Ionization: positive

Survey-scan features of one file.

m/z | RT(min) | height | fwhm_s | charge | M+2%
367.089 | 3.26 | 7.5e1 | 3 | - | -
365.109 | 3.26 | 5.4e1 | 3 | - | -
379.040 | 3.26 | 4.6e1 | 3 | - | -
179.069 | 3.26 | 1.1e2 | 3 | - | -
130.009 | 3.27 | 5.3e1 | 8 | - | -
186.955 | 3.27 | 4.8e1 | 8 | - | -
307.162 | 3.28 | 1.2e2 | 3 | - | -
732.244 | 3.28 | 1.0e2 | 3 | - | -
141.959 | 3.29 | 7.3e1 | 7 | 1 | -
373.117 | 3.30 | 4.9e1 | 3 | - | -
504.975 | 3.31 | 6.0e1 | 5 | - | -
871.065 | 3.31 | 7.0e1 | 4 | 1 | -
393.064 | 3.31 | 6.8e1 | 6 | - | -
239.047 | 3.31 | 6.1e1 | 4 | - | -
283.172 | 3.32 | 1.6e2 | 3 | - | -
209.056 | 3.32 | 1.1e2 | 5 | - | -
753.055 | 3.32 | 1.0e2 | 4 | 1 | -
996.061 | 3.32 | 8.7e1 | 4 | - | -
449.056 | 3.32 | 8.5e1 | 2 | 1 | -
1042.093 | 3.32 | 7.9e1 | 3 | - | -
998.060 | 3.32 | 6.9e1 | 3 | 1 | 56
1265.186 | 3.32 | 6.5e1 | 3 | - | -
336.109 | 3.32 | 6.4e1 | 3 | - | -
368.092 | 3.32 | 6.3e1 | 5 | - | -
573.146 | 3.32 | 6.2e1 | 3 | - | -
991.232 | 3.33 | 1.6e2 | 2 | - | -
496.105 | 3.33 | 1.0e2 | 2 | - | -
866.173 | 3.33 | 1.0e2 | 4 | - | -
1011.143 | 3.33 | 9.2e1 | 4 | - | -
1435.238 | 3.33 | 9.1e1 | 2 | - | -
894.177 | 3.33 | 7.6e1 | 2 | - | -
576.196 | 3.33 | 6.7e1 | 4 | - | -
1356.283 | 3.33 | 6.4e1 | 2 | - | -
916.107 | 3.33 | 6.2e1 | 4 | - | -
401.095 | 3.33 | 5.8e1 | 4 | - | -
136.114 | 3.33 | 5.5e1 | 4 | - | -
352.085 | 3.33 | 5.0e1 | 3 | - | -
960.153 | 3.33 | 4.6e1 | 3 | - | -
1041.114 | 3.34 | 1.3e2 | 4 | - | -
1040.114 | 3.34 | 1.1e2 | 4 | - | -
204.124 | 3.34 | 1.0e2 | 4 | - | -
138.128 | 3.34 | 1.0e2 | 3 | - | -
436.134 | 3.34 | 4.8e1 | 4 | - | -
467.059 | 3.35 | 1.2e2 | 5 | 1 | -
532.052 | 3.35 | 6.4e1 | 4 | - | -
452.105 | 3.35 | 5.9e1 | 5 | - | -
438.111 | 3.35 | 5.5e1 | 3 | - | -
426.016 | 3.37 | 1.2e2 | 3 | - | -
525.098 | 3.37 | 6.0e1 | 3 | - | -
409.099 | 3.41 | 1.0e2 | 3 | - | -
325.047 | 3.41 | 5.3e1 | 3 | - | -
795.212 | 3.41 | 5.2e1 | 3 | - | -
125.022 | 3.41 | 4.7e1 | 4 | - | -
425.074 | 3.42 | 1.5e2 | 4 | - | -
341.130 | 3.42 | 1.2e2 | 3 | - | -
602.085 | 3.42 | 6.5e1 | 3 | - | -
579.055 | 3.42 | 5.6e1 | 3 | - | -
175.040 | 3.42 | 5.3e1 | 3 | - | -
208.066 | 3.42 | 1.5e2 | 3 | - | -
193.083 | 3.42 | 1.2e2 | 2 | - | -
161.061 | 3.42 | 6.6e1 | 3 | - | -
235.072 | 3.44 | 6.2e1 | 3 | - | -
310.142 | 3.48 | 7.9e1 | 4 | - | -
457.098 | 3.49 | 1.4e2 | 6 | - | -
186.955 | 3.50 | 5.3e1 | 6 | - | -
355.094 | 3.53 | 1.3e2 | 3 | 1 | -
367.154 | 3.53 | 8.8e1 | 4 | - | -
387.187 | 3.53 | 4.8e1 | 3 | - | -
611.139 | 3.54 | 9.2e1 | 5 | - | -
141.959 | 3.55 | 8.0e1 | 13 | - | -
449.099 | 3.55 | 6.6e1 | 4 | - | -
130.967 | 3.56 | 8.7e1 | 27 | - | -
344.222 | 3.59 | 8.8e1 | 2 | - | -
130.006 | 3.59 | 5.3e1 | 8 | - | -
158.002 | 3.60 | 1.1e2 | 26 | - | -
186.954 | 3.63 | 5.9e1 | 6 | - | -
268.100 | 3.64 | 5.8e1 | 3 | - | -
888.249 | 3.64 | 4.6e1 | 3 | - | -
193.046 | 3.64 | 8.8e1 | 3 | - | -
193.050 | 3.65 | 1.0e2 | 3 | - | -
219.102 | 3.66 | 1.5e2 | 3 | - | -
322.109 | 3.66 | 6.0e1 | 3 | - | -
702.273 | 3.66 | 5.0e1 | 3 | - | -
125.022 | 3.67 | 1.3e2 | 3 | - | -
202.123 | 3.69 | 7.8e1 | 5 | - | -
174.112 | 3.70 | 7.8e1 | 3 | - | -
407.097 | 3.70 | 1.3e2 | 3 | - | -
374.113 | 3.70 | 6.5e1 | 4 | - | -
128.105 | 3.70 | 4.6e1 | 3 | - | -
557.038 | 3.71 | 5.4e1 | 3 | - | -
794.113 | 3.72 | 5.2e1 | 2 | - | -
489.162 | 3.73 | 1.0e2 | 4 | 1 | -
423.131 | 3.73 | 8.5e1 | 5 | - | -
385.043 | 3.74 | 1.5e2 | 4 | - | -
311.072 | 3.74 | 8.6e1 | 3 | - | -
746.077 | 3.74 | 5.5e1 | 2 | - | -
1137.249 | 3.75 | 1.5e2 | 7 | 1 | 28
158.005 | 3.76 | 8.4e1 | 4 | - | -
516.165 | 3.77 | 1.6e2 | 3 | - | -
193.047 | 3.77 | 5.9e1 | 3 | - | -
